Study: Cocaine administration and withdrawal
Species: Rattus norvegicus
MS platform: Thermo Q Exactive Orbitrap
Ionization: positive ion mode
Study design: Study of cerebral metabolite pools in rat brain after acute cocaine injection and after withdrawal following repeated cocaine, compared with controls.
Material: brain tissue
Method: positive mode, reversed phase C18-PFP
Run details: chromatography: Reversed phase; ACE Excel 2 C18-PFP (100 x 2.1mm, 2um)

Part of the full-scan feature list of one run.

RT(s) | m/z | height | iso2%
159 | 503.4 | 3.9e4 | -
159 | 426.5 | 3.9e4 | -
159 | 587.2 | 3.7e4 | -
159 | 650.7 | 3.3e4 | -
159 | 590.6 | 3.2e4 | -
159 | 472.1 | 3.2e4 | -
160 | 671.5 | 1.2e5 | -
160 | 670.9 | 9.9e4 | -
160 | 622.7 | 7.2e4 | -
160 | 929.7 | 5.9e4 | -
160 | 581.8 | 3.8e4 | -
160 | 511.3 | 3.6e4 | -
160 | 544.1 | 3.1e4 | -
160 | 209.1 | 8.7e4 | -
160 | 295.2 | 8.5e4 | -
160 | 523.4 | 7.9e4 | -
160 | 502.3 | 6.0e4 | -
160 | 467.2 | 4.4e4 | -
160 | 854.2 | 3.6e4 | -
160 | 351.4 | 3.2e4 | -
160 | 579.7 | 3.2e4 | -
160 | 654.5 | 3.1e4 | -
161 | 375.2 | 8.8e4 | 19
161 | 530.6 | 7.3e4 | -
161 | 205.0 | 4.3e4 | -
161 | 651.1 | 4.0e4 | -
161 | 195.9 | 1.4e5 | -
161 | 836.4 | 3.6e4 | -
161 | 172.2 | 3.5e4 | -
161 | 709.1 | 7.9e4 | -
161 | 766.0 | 4.6e4 | -
161 | 565.3 | 4.4e4 | -
161 | 538.1 | 4.4e4 | -
161 | 224.1 | 3.4e4 | -
161 | 666.1 | 3.1e4 | -
162 | 488.6 | 1.1e5 | -
162 | 751.8 | 9.7e4 | -
162 | 588.9 | 3.8e4 | -
162 | 165.1 | 3.7e4 | -
162 | 751.4 | 1.1e5 | -
162 | 682.2 | 7.3e4 | -
162 | 539.5 | 5.1e4 | -
162 | 588.1 | 5.0e4 | -
162 | 463.6 | 3.7e4 | -
162 | 650.5 | 3.1e4 | -
162 | 392.5 | 3.1e4 | -
162 | 682.9 | 3.1e4 | -
162 | 210.0 | 3.0e4 | -
162 | 302.3 | 1.4e5 | 14
162 | 251.1 | 1.3e5 | 7
162 | 598.0 | 1.0e5 | -
162 | 212.2 | 6.1e4 | -
162 | 674.3 | 5.6e4 | -
162 | 357.0 | 5.4e4 | -
162 | 611.1 | 3.5e4 | -
162 | 690.1 | 3.0e4 | -
163 | 577.8 | 3.5e4 | -
163 | 770.3 | 3.5e4 | -
163 | 706.1 | 3.3e4 | -
163 | 611.7 | 3.2e4 | -
163 | 466.2 | 6.3e4 | -
163 | 451.3 | 5.3e4 | -
163 | 657.4 | 5.2e4 | -
163 | 460.8 | 4.8e4 | -
163 | 426.0 | 3.6e4 | -
163 | 688.9 | 3.2e4 | -
163 | 232.2 | 3.1e4 | -
163 | 512.0 | 3.1e4 | -
163 | 754.0 | 3.0e4 | -
164 | 722.2 | 7.2e4 | -
164 | 931.2 | 5.8e4 | -
164 | 725.0 | 5.6e4 | -
164 | 331.0 | 5.1e4 | -
164 | 911.8 | 4.5e4 | -
164 | 957.7 | 4.3e4 | -
164 | 452.7 | 4.0e4 | -
164 | 735.8 | 3.8e4 | -
164 | 691.0 | 3.8e4 | -
164 | 610.0 | 3.7e4 | -
164 | 686.6 | 3.6e4 | -
164 | 387.0 | 3.5e4 | -
164 | 500.8 | 3.4e4 | -
164 | 868.8 | 3.1e4 | -
164 | 803.1 | 3.1e4 | -
164 | 154.1 | 1.2e5 | -
164 | 231.3 | 1.0e5 | -
164 | 931.6 | 9.8e4 | -
164 | 367.8 | 7.5e4 | -
164 | 350.0 | 6.5e4 | -
164 | 259.9 | 6.4e4 | -
164 | 574.1 | 5.2e4 | -
164 | 343.4 | 3.4e4 | -
164 | 808.1 | 3.2e4 | -
164 | 348.0 | 1.3e5 | -
164 | 402.7 | 1.3e5 | -
164 | 705.2 | 1.3e5 | -
164 | 859.8 | 1.1e5 | -
164 | 932.2 | 7.8e4 | -
164 | 939.2 | 7.0e4 | -
164 | 779.2 | 6.8e4 | -
